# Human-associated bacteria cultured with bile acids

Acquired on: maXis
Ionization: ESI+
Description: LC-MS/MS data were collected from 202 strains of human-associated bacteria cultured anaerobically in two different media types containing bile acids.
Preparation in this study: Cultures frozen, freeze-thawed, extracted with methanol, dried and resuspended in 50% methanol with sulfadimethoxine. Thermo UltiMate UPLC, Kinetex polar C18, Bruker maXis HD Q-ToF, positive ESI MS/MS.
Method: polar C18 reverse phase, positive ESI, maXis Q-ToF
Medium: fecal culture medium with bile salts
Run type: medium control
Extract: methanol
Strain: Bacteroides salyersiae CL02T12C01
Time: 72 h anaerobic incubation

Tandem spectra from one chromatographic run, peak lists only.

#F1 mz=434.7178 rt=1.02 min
84.0811; 47
97.0296; 66
112.0502; 58
129.1003; 49
133.0506; 38
155.0840; 44
171.0812; 39
187.1058; 62
188.1093; 38
197.1061; 100
214.1347; 49
242.1094; 40
244.1285; 98
261.0860; 40
267.1354; 42
313.1561; 89
347.6803; 44
361.6804; 91
383.7077; 45
414.2015; 40
427.2440; 97
432.2632; 51

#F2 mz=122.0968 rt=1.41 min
77.0390; 32
78.9844; 12
79.0547; 31
80.0603; 3
80.9453; 9
92.0548; 4
95.0483; 15
96.0522; 5
96.9923; 4
98.9899; 4
99.9462; 6
103.0548; 47
104.0545; 7
105.0444; 5
105.0694; 100
106.0759; 13

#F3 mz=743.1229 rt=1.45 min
105.0700; 21
122.1000; 35
133.0469; 8
208.0655; 8
210.9339; 7
224.0670; 7
242.1539; 8
251.1361; 7
269.1035; 8
326.1240; 8
350.1015; 9
357.1426; 11
397.1372; 9
430.1046; 10
477.9898; 7
516.0275; 9
517.8979; 8
538.0132; 8
548.5841; 8
582.7844; 11
622.0301; 100
623.0130; 8

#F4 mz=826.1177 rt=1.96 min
97.0324; 9
127.0831; 5
132.0659; 4
155.0162; 5
188.0697; 28
205.0964; 6
206.0988; 6
207.0738; 4
211.0600; 5
249.0570; 5
422.0646; 4
436.1548; 5
578.4625; 6
593.2195; 5
602.8690; 5
622.0272; 100
623.0347; 21
624.0369; 8
638.0342; 5
644.0095; 6
644.0518; 5
797.4001; 7

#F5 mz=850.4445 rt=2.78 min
84.0805; 14
183.1499; 24
211.1418; 16
282.1329; 14
286.1534; 15
308.1221; 14
365.1761; 23
415.2351; 14
416.2340; 22
422.2017; 100
442.7229; 15
507.7638; 14
535.2880; 53
536.2878; 18
543.2745; 14
582.7994; 20
643.9954; 14
644.0294; 30
846.4086; 52
846.9026; 55
847.3395; 15
847.4060; 48

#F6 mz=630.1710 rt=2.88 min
86.0972; 18
110.0711; 11
129.1020; 7
153.0172; 6
159.0960; 6
228.1304; 7
266.1570; 9
303.0850; 100
304.0871; 17
325.0695; 17
331.0685; 8
331.1013; 31
332.1140; 6
359.0464; 6
377.0489; 7
395.0570; 7
419.0645; 11
476.1147; 28
483.1118; 29
484.1140; 6
521.0947; 7
537.2283; 6

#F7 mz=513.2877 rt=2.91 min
86.0952; 8
104.0523; 7
148.0645; 9
171.1483; 42
172.1157; 11
174.1309; 9
217.1393; 8
229.1548; 15
242.1529; 7
245.1151; 100
247.1178; 12
306.1453; 14
342.1775; 12
356.1613; 8
358.2160; 14
359.2241; 8
428.2758; 11
455.2668; 28
456.2699; 18
472.3024; 15
473.2896; 13
486.2542; 8

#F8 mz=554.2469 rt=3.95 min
86.0951; 3
128.9539; 4
143.0834; 2
201.1218; 2
211.1567; 2
256.9140; 2
308.0254; 2
342.0053; 3
359.0896; 3
364.7351; 2
371.1822; 3
384.8544; 2
402.0900; 3
500.2155; 3
501.2251; 3
518.2219; 6
520.3692; 2
532.3280; 2
536.2322; 15
537.2369; 7
538.2384; 3
554.2481; 100

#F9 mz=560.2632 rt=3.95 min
155.0948; 3
158.9621; 3
159.0944; 4
171.0875; 5
205.0972; 3
226.1177; 6
282.1636; 3
294.9286; 3
356.0891; 4
386.9864; 3
458.2832; 3
466.7784; 5
471.9600; 3
475.5716; 4
478.3032; 3
505.1186; 4
507.2366; 3
522.2579; 3
525.8898; 3
540.2207; 3
542.2749; 6
560.2608; 100

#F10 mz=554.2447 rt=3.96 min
192.8808; 2
287.1456; 3
322.1867; 2
323.2043; 2
340.1491; 1
346.8391; 2
352.0695; 2
352.8594; 2
355.1764; 2
369.1098; 3
406.1647; 2
452.2516; 2
491.3347; 2
500.2160; 4
508.4073; 2
518.2324; 1
536.2356; 12
537.2361; 2
538.2425; 4
540.2133; 2
548.3579; 1
554.2449; 100

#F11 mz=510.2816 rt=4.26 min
107.9653; 8
136.0290; 9
146.0991; 10
196.9026; 8
239.1467; 9
267.1744; 7
292.0811; 8
322.1364; 7
344.9052; 7
345.9512; 7
347.8673; 9
370.1656; 9
372.1468; 7
402.0767; 7
404.8909; 8
446.8661; 7
456.2738; 9
472.2401; 10
474.2578; 12
475.2575; 12
508.2500; 7
510.2779; 100

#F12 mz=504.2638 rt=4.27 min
89.0463; 9
90.9978; 7
161.1322; 7
297.0316; 6
307.0411; 7
329.1659; 5
369.1962; 6
375.3608; 9
406.2400; 5
411.2383; 8
417.1898; 6
422.2326; 6
442.2716; 5
443.2419; 5
450.2296; 7
450.8858; 7
458.2574; 6
462.8423; 9
468.2553; 6
486.2487; 13
490.2468; 7
504.2643; 100

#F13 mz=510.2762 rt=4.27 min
105.0667; 8
117.9995; 13
181.0540; 9
184.0789; 9
234.1480; 12
236.9287; 17
322.1750; 10
331.8990; 8
344.0949; 9
346.0553; 10
364.0277; 8
365.1723; 9
377.3456; 10
384.8755; 8
391.2626; 9
402.7701; 8
456.2476; 14
464.8470; 13
491.2477; 9
504.2560; 15
508.2657; 9
510.2767; 100

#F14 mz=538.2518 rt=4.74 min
84.0084; 12
90.9812; 12
182.0806; 9
202.9420; 8
205.9116; 8
220.9304; 8
290.8764; 9
297.1446; 12
360.8544; 13
371.0302; 8
380.7855; 8
387.9473; 9
414.7935; 10
446.1858; 11
476.9191; 8
502.2421; 11
503.3996; 10
520.2266; 16
520.2635; 13
522.1951; 9
523.1711; 11
538.2553; 100

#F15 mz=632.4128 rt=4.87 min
147.1158; 2
245.1539; 3
319.2430; 2
337.2558; 3
355.2635; 100
356.2672; 26
373.2737; 22
374.2778; 6
410.2521; 2
419.2624; 2
428.2692; 2
428.7694; 2
429.2256; 2
431.2771; 13
432.2794; 2
437.2748; 2
447.2393; 14
448.2457; 5
465.2517; 28
466.2569; 9
483.2629; 5
484.2683; 2

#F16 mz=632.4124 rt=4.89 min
159.1166; 2
245.1543; 3
319.2435; 3
337.2513; 5
355.2634; 100
356.2661; 34
357.2691; 4
373.2738; 24
374.2761; 8
410.7615; 2
419.2605; 2
428.2696; 2
431.2758; 12
432.2838; 4
437.2725; 2
447.2428; 14
448.2464; 3
449.2456; 2
465.2518; 23
466.2571; 8
483.2607; 6
484.2653; 2

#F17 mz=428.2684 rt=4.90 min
105.0697; 2
119.0848; 2
145.1022; 2
147.1173; 3
159.1171; 3
161.1332; 3
185.1328; 2
199.1481; 4
213.1645; 4
245.1534; 3
247.1702; 3
255.2127; 2
261.1857; 4
319.2389; 2
337.2534; 4
355.2637; 100
356.2668; 28
357.2711; 5
373.2734; 3
374.2803; 2
393.2147; 3
411.2208; 9

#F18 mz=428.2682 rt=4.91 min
135.1177; 2
147.1153; 3
159.1179; 4
185.1343; 3
199.1472; 2
211.1523; 2
213.1665; 3
227.1461; 2
227.1801; 3
245.1544; 7
247.1685; 2
254.2043; 3
273.1885; 2
319.2420; 3
337.2561; 4
355.2640; 100
356.2672; 31
357.2682; 4
373.2719; 4
393.2128; 3
411.2212; 8
412.2238; 3

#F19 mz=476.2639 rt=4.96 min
92.9387; 10
147.1175; 16
247.1745; 10
259.1686; 11
337.2672; 12
338.2489; 13
355.2610; 79
356.2676; 29
357.2737; 11
405.1383; 9
409.2642; 9
420.7258; 9
431.2703; 11
432.2774; 30
437.2434; 14
442.2987; 9
447.2394; 76
448.2375; 17
451.2368; 11
456.2452; 16
465.2553; 100
466.2580; 29

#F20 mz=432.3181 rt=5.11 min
105.0693; 75
110.0763; 73
125.1034; 98
136.9203; 76
137.9866; 96
143.0801; 69
157.0991; 94
160.9216; 67
180.9219; 75
189.1287; 82
198.1115; 69
215.1508; 69
216.1869; 82
229.1670; 92
252.1614; 82
262.8840; 84
278.1726; 78
320.9416; 75
321.2435; 100
413.2657; 75
414.2397; 73
415.2958; 98

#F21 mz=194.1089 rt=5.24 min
84.9623; 10
105.0464; 7
107.0478; 44
119.9502; 5
135.0433; 100
136.0472; 11
136.0956; 6
140.0329; 10
152.9332; 7
175.1463; 6
179.0998; 6
180.0911; 7
189.9808; 5

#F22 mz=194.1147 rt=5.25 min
95.0493; 5
97.9903; 6
107.0490; 50
108.0412; 4
110.9754; 5
112.9904; 5
122.0687; 3
135.0443; 100
136.0484; 17
136.1089; 4
142.0732; 5
147.0897; 3
151.0032; 4
152.9545; 6
156.9629; 7
187.9983; 4
194.1167; 4

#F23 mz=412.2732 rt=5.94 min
107.0863; 3
109.1005; 5
120.0875; 3
135.1154; 10
161.1368; 5
201.1653; 4
209.1510; 4
215.1766; 4
216.1812; 3
219.1796; 3
221.1519; 5
229.1897; 4
243.2112; 9
247.1686; 9
321.2605; 5
340.2572; 3
357.2775; 100
358.2802; 22
359.2794; 3
395.1923; 3
395.2291; 8
396.2264; 6

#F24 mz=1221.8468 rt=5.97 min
431.2617; 1
437.2647; 61
438.2684; 10
439.2708; 3
455.2767; 3
757.5207; 2
811.5417; 1
823.5458; 5
824.5408; 23
825.5459; 21
826.5474; 7
827.5342; 6
828.5268; 3
829.5551; 100
830.5589; 49
831.5587; 18
832.5630; 4

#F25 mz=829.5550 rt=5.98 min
184.0753; 3
339.2780; 2
357.2772; 3
415.2805; 14
416.2850; 3
432.2475; 3
433.2906; 5
437.1938; 32
437.2641; 100
438.2023; 8
438.2679; 33
439.2689; 4
440.2810; 2
455.2766; 5
456.2776; 2
618.3823; 2
627.3922; 3
627.8876; 2
755.5146; 2
757.5170; 7
825.5248; 4
829.5582; 5

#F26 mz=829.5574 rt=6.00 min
184.0722; 9
357.2771; 3
415.2804; 10
436.1237; 2
437.1964; 13
437.2648; 100
438.1989; 4
438.2650; 18
439.1944; 4
439.2665; 5
451.2596; 2
461.2827; 2
613.1497; 2
618.3817; 3
627.3796; 4
691.7377; 2
697.4087; 2
757.5179; 4
758.5437; 2
775.5187; 2
826.5729; 2
829.5458; 4

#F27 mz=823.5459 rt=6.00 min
214.1339; 8
215.1897; 9
217.1004; 10
226.9452; 8
415.2841; 8
416.2986; 8
431.2479; 37
432.2545; 24
434.3091; 9
437.2645; 29
449.2556; 66
450.2564; 24
467.2708; 49
468.2624; 10
469.2687; 8
499.7842; 9
609.3753; 8
619.9011; 8
622.7401; 8
748.4544; 8
800.0740; 8
823.5385; 100

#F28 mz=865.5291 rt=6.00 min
80.9496; 11
91.0548; 5
197.1333; 5
199.0881; 7
357.2802; 7
415.2874; 18
432.2482; 8
436.2557; 5
437.2611; 17
438.2702; 10
439.2832; 6
473.2447; 100
474.2459; 31
475.2358; 47
505.2475; 5
617.8463; 7
618.9033; 5
620.3172; 6
657.3132; 10
761.7955; 5
772.8444; 8
842.5089; 7

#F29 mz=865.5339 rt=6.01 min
80.9483; 13
136.0804; 6
367.1866; 6
394.8993; 7
431.2531; 7
437.2660; 18
437.3049; 6
438.2659; 8
439.2504; 11
473.2396; 100
474.2471; 18
475.2360; 21
499.2565; 7
528.3469; 7
538.3002; 6
541.2140; 7
553.1900; 6
661.2935; 6
833.3975; 6
842.2270; 6
843.0213; 10
851.5399; 6

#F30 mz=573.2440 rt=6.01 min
162.9397; 11
277.9587; 6
413.2472; 10
415.2999; 6
431.2546; 13
432.2500; 8
432.7384; 10
435.2371; 6
436.1212; 6
437.2661; 100
438.2249; 10
438.2599; 17
438.3090; 13
439.2788; 7
449.2668; 7
505.2602; 13
511.1979; 9
531.1996; 14
543.2982; 8
548.1703; 9
549.0933; 8
569.9124; 6

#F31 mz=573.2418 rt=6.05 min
90.9773; 10
127.0747; 13
178.0940; 8
189.1609; 6
200.9483; 8
316.9020; 7
339.0220; 10
390.9785; 7
416.2843; 7
437.1844; 8
437.2636; 100
438.2619; 18
453.2213; 6
455.2708; 9
468.2762; 13
475.1977; 7
501.2997; 10
505.2458; 5
507.2510; 7
529.1973; 13
530.0233; 7
573.2476; 8

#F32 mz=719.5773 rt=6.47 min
133.1015; 6
174.9553; 5
184.0711; 100
184.8886; 5
185.0729; 11
200.9535; 12
204.0831; 6
214.1130; 5
226.9582; 5
264.9318; 9
265.2575; 5
313.0719; 5
378.9130; 15
383.1115; 5
438.1969; 6
446.9166; 6
542.5045; 5
575.5160; 8
577.5335; 12
578.5381; 5
655.3044; 5
717.9462; 9

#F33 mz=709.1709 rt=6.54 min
104.1092; 12
125.0046; 9
158.9639; 12
174.9555; 13
184.0722; 93
184.8872; 8
185.0780; 22
191.1449; 15
200.9492; 21
219.2070; 8
250.9202; 9
305.0828; 10
437.1833; 9
437.2299; 8
439.2722; 10
446.9105; 11
497.0152; 11
573.2454; 10
621.7930; 15
707.1605; 100
707.4413; 13
709.1642; 56

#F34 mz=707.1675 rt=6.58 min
86.0959; 7
104.1080; 2
125.0004; 5
158.9638; 1
184.0733; 100
185.0748; 13
186.0769; 1
200.9499; 1
226.9556; 3
705.4777; 2
707.1719; 10

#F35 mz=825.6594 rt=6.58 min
104.1130; 11
128.9532; 6
146.9822; 12
184.0732; 100
185.0813; 6
284.9286; 9
286.8305; 7
311.0089; 7
323.1437; 8
336.9327; 6
352.9207; 16
416.8983; 7
438.2017; 7
571.5282; 10
594.8535; 7
639.5342; 9
640.6021; 7
642.5791; 28
643.5844; 7
685.0037; 6
766.5708; 25
767.5734; 6

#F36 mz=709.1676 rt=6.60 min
87.0998; 6
90.9747; 6
104.1062; 6
148.9550; 8
184.0744; 100
185.0764; 23
186.0758; 9
187.0883; 6
197.0770; 6
200.9533; 29
244.0679; 6
310.9329; 7
336.9295; 8
345.2011; 8
349.1628; 6
358.1525; 8
377.2410; 8
387.0650; 6
437.2754; 9
565.5496; 9
707.1716; 97
709.1650; 63

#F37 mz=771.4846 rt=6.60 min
146.9849; 5
164.0128; 8
184.0728; 100
198.1197; 6
199.1454; 6
200.9506; 7
206.9437; 6
216.9129; 7
226.9509; 46
229.0094; 9
245.1467; 6
264.2437; 6
296.9445; 6
344.8038; 7
362.9262; 8
437.1908; 9
518.7612; 6
616.6012; 6
632.6278; 6
746.4797; 7
768.5929; 6
771.4869; 19

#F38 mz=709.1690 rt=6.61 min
87.0441; 4
158.9659; 7
184.0735; 74
185.0798; 18
186.0739; 6
226.9474; 7
232.9129; 7
305.0454; 4
306.8933; 4
308.8649; 4
312.8297; 4
337.1656; 5
344.8946; 4
381.3095; 4
383.1248; 5
436.8662; 5
437.1953; 8
461.1015; 5
614.6026; 5
707.1686; 100
707.2703; 4
709.1695; 51

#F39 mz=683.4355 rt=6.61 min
174.9553; 8
207.0314; 13
219.1409; 11
222.0919; 8
321.8496; 11
341.0115; 8
343.1715; 8
355.0663; 10
360.0334; 5
361.1652; 7
394.8754; 9
398.9987; 6
400.9789; 7
432.1077; 8
437.2710; 9
489.9333; 9
502.6827; 7
529.3383; 7
618.7574; 5
624.6312; 8
645.8591; 5
683.4331; 100

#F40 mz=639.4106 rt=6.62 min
83.0921; 11
158.9627; 13
216.9421; 8
256.1139; 7
264.2770; 16
310.1401; 12
327.0580; 6
346.8128; 8
346.9173; 7
346.9846; 6
347.1890; 8
349.2285; 7
369.2420; 6
373.3548; 6
400.8184; 8
415.9571; 6
427.3377; 6
438.0939; 7
469.1506; 7
532.9996; 9
601.3973; 8
639.4105; 100

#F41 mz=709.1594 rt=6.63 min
81.0301; 5
123.0415; 8
184.0748; 71
185.0788; 19
186.0783; 9
226.9492; 8
228.9532; 5
259.0905; 6
300.9958; 6
321.1436; 6
336.9293; 5
354.8340; 7
363.0456; 7
368.8953; 6
374.9134; 6
430.9911; 7
496.1760; 6
502.8537; 5
505.1127; 5
565.5643; 11
674.2833; 6
707.1753; 100

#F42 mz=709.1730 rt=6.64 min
90.9768; 5
124.9988; 7
184.0748; 100
185.0763; 17
186.0793; 10
226.9525; 5
261.0887; 5
269.0977; 6
336.9289; 7
374.9118; 5
377.2486; 6
378.9102; 7
387.0959; 6
437.2639; 6
452.8575; 5
479.3596; 5
507.1650; 5
572.8878; 7
591.2960; 5
707.1712; 96
707.3248; 5
709.1725; 69

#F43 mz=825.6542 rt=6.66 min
90.9768; 7
131.0825; 5
146.9787; 12
184.0727; 100
200.9544; 6
216.9448; 6
226.9515; 7
406.8961; 6
447.2467; 6
508.6866; 6
640.5851; 6
642.5806; 38
643.5758; 11
688.6235; 6
697.4768; 9
749.4320; 7
756.5619; 7
766.5806; 16
767.5756; 7
768.5877; 10
823.5421; 7
825.6466; 18

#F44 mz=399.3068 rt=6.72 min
86.0982; 7
113.0656; 7
120.9640; 4
121.1020; 6
128.9551; 7
135.1175; 4
155.0838; 6
161.0124; 7
239.1717; 7
255.2504; 7
259.1850; 6
277.1126; 4
311.3056; 6
312.3122; 3
332.1847; 7
337.1673; 4
343.1540; 7
397.4666; 4
399.3064; 100

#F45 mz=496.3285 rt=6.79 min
83.0578; 9
90.9758; 59
104.9751; 12
153.0885; 11
158.9645; 100
177.9793; 12
208.1078; 10
226.9522; 87
240.2749; 10
251.1300; 11
270.3121; 10
294.8693; 16
298.0724; 13
308.1761; 11
311.2871; 10
347.1999; 10
358.2080; 12
437.2578; 19
438.2029; 11
479.3739; 15
493.2404; 11
496.3333; 60

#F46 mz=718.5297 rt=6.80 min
87.0624; 6
125.0012; 5
184.0729; 100
185.0734; 5
200.9490; 15
242.9388; 9
310.8328; 5
310.9270; 17
336.9344; 8
376.9445; 5
378.9149; 20
383.1693; 5
406.0461; 5
432.9517; 6
446.8996; 20
559.3455; 6
575.4974; 11
576.5084; 8
577.5198; 20
578.5201; 5
579.5413; 6
617.3730; 6

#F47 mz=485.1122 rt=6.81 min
90.9766; 26
158.9634; 15
198.1329; 14
216.1676; 12
228.2319; 23
229.2373; 15
245.0390; 12
283.2749; 14
337.2765; 20
427.2905; 14
429.3125; 9
437.2626; 33
437.2973; 19
485.1069; 100

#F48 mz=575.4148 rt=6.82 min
130.9679; 7
158.9670; 7
185.1340; 6
200.9486; 15
226.9486; 6
240.9610; 6
245.0836; 8
293.2968; 7
300.2728; 8
310.9233; 13
336.9265; 5
346.7908; 10
370.9974; 6
373.2321; 6
409.0909; 7
415.7862; 6
465.0618; 7
572.4304; 6
573.3774; 8
573.4809; 8
573.5115; 6
575.4133; 100

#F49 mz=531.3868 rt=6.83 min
90.9774; 24
133.1008; 9
135.1201; 6
158.9648; 18
174.9490; 5
175.1081; 8
184.8836; 7
190.9243; 5
192.9230; 9
200.9548; 7
226.9519; 10
274.1760; 9
283.2580; 9
284.8468; 6
286.1347; 5
291.8528; 7
346.7943; 6
349.1903; 6
353.1729; 6
410.8564; 7
466.0122; 5
531.3878; 100

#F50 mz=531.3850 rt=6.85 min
90.9769; 37
133.0826; 7
158.9614; 16
202.9411; 6
206.9864; 5
254.1396; 5
283.2631; 28
284.2657; 8
320.8974; 6
361.3231; 6
365.2249; 5
434.3197; 6
438.2630; 4
443.2384; 5
465.2439; 6
471.2980; 7
474.2876; 4
477.0451; 6
527.2893; 5
529.3851; 6
529.5001; 7
531.3862; 100

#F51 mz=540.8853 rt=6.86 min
100.0422; 7
102.0931; 11
123.0327; 6
174.9488; 5
200.9523; 100
201.9530; 7
226.8739; 12
231.1203; 6
233.0200; 5
252.8751; 14
256.2624; 45
275.2819; 7
283.2642; 27
284.2970; 41
285.2949; 5
294.8649; 8
311.2953; 22
312.2976; 11
406.7504; 5
485.2888; 6
495.8254; 6
538.5861; 7

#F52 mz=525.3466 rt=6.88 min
121.0595; 9
125.0944; 11
184.8950; 9
202.9009; 9
216.9455; 15
226.8742; 9
226.9557; 11
250.2544; 10
252.8801; 26
255.1324; 9
283.2623; 20
320.8628; 18
321.8658; 9
347.2355; 9
522.3500; 13
522.5946; 50
522.7649; 10
523.2487; 8
523.2905; 11
523.4650; 8
523.6194; 13
525.3514; 100

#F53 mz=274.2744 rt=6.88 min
88.0758; 14
102.0904; 12
106.0890; 11
187.1124; 7
191.0828; 6
214.0985; 8
254.2463; 16
255.2430; 7
256.2322; 5
256.2644; 15
274.2718; 100

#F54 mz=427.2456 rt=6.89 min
90.9769; 100
135.0349; 14
158.9629; 80
162.9994; 10
167.1027; 11
171.0110; 7
223.2057; 6
226.8727; 12
226.9511; 13
233.0970; 10
283.1129; 12
293.1413; 9
315.1067; 7
315.1618; 9
316.1229; 8
319.2990; 7
323.0072; 11
357.1115; 7
359.0347; 11
384.1953; 9
425.2130; 15
427.2412; 51

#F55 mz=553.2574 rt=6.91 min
83.0622; 4
90.9836; 6
128.9509; 4
170.0374; 4
194.1563; 4
211.0954; 4
257.0648; 7
296.3338; 4
297.2213; 4
299.1926; 5
325.8326; 4
358.8368; 4
371.1608; 6
372.0230; 6
391.2679; 4
406.1695; 4
419.1769; 13
534.5610; 4
550.6307; 23
551.5579; 4
551.6346; 10
553.2565; 100

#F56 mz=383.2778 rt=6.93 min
121.0635; 13
161.0178; 14
171.0630; 8
175.1481; 11
184.0710; 7
218.0944; 15
292.8015; 12
297.1411; 9
301.1043; 5
323.7749; 6
324.3337; 11
381.2640; 17
383.2759; 100

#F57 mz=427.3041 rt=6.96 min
90.9772; 100
107.0829; 7
155.0698; 6
158.9647; 72
167.1041; 15
172.9963; 6
184.8917; 7
189.0139; 13
197.0741; 6
226.9505; 17
244.1188; 7
267.2595; 7
301.1474; 5
303.1577; 7
315.1192; 10
357.1478; 22
367.1995; 7
381.2995; 7
401.3436; 7
407.2337; 5
425.2819; 32
427.3059; 64

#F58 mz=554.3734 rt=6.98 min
158.9631; 8
186.0345; 6
200.9505; 8
216.9442; 7
226.9535; 17
232.1014; 7
261.2495; 7
284.8100; 7
323.1083; 7
370.9756; 6
378.3406; 8
396.7092; 6
438.2154; 6
487.2054; 6
496.2446; 7
517.2962; 9
531.2646; 6
534.5548; 6
551.5087; 7
551.6262; 25
552.6470; 7
554.3755; 100

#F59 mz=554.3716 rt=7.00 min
90.9771; 15
158.9671; 9
172.9610; 12
192.1134; 9
202.8964; 11
216.9171; 18
233.1134; 9
283.2602; 19
286.9914; 8
300.8908; 10
324.3278; 10
356.0706; 12
367.1805; 11
384.2669; 16
407.2076; 8
522.2662; 9
551.3308; 8
551.6249; 39
552.5406; 8
552.6412; 13
552.8588; 10
554.3724; 100

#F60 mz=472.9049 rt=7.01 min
90.9741; 16
133.9826; 7
200.9518; 100
203.1043; 8
209.0725; 7
211.0322; 10
268.9630; 5
291.2258; 7
305.1714; 4
360.3267; 7
395.2866; 6
437.2590; 5
471.3333; 27

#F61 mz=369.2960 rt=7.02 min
84.0857; 10
90.9776; 12
132.9844; 11
142.9509; 7
159.1160; 10
184.8898; 35
199.1539; 12
224.9297; 9
233.0521; 7
253.1037; 12
307.1118; 10
309.1262; 9
325.2043; 5
342.0541; 7
354.1225; 12
367.1750; 10
367.2173; 7
369.2972; 100

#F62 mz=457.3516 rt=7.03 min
90.9780; 18
120.0024; 13
182.8904; 8
184.8895; 34
185.8873; 17
226.9461; 10
228.2247; 6
256.2588; 7
280.1106; 13
283.2528; 10
296.1555; 14
310.1346; 11
313.8869; 8
320.8657; 8
387.2568; 8
403.3127; 5
428.2328; 10
443.2058; 5
454.2361; 9
455.2706; 16
455.3072; 9
457.3448; 100
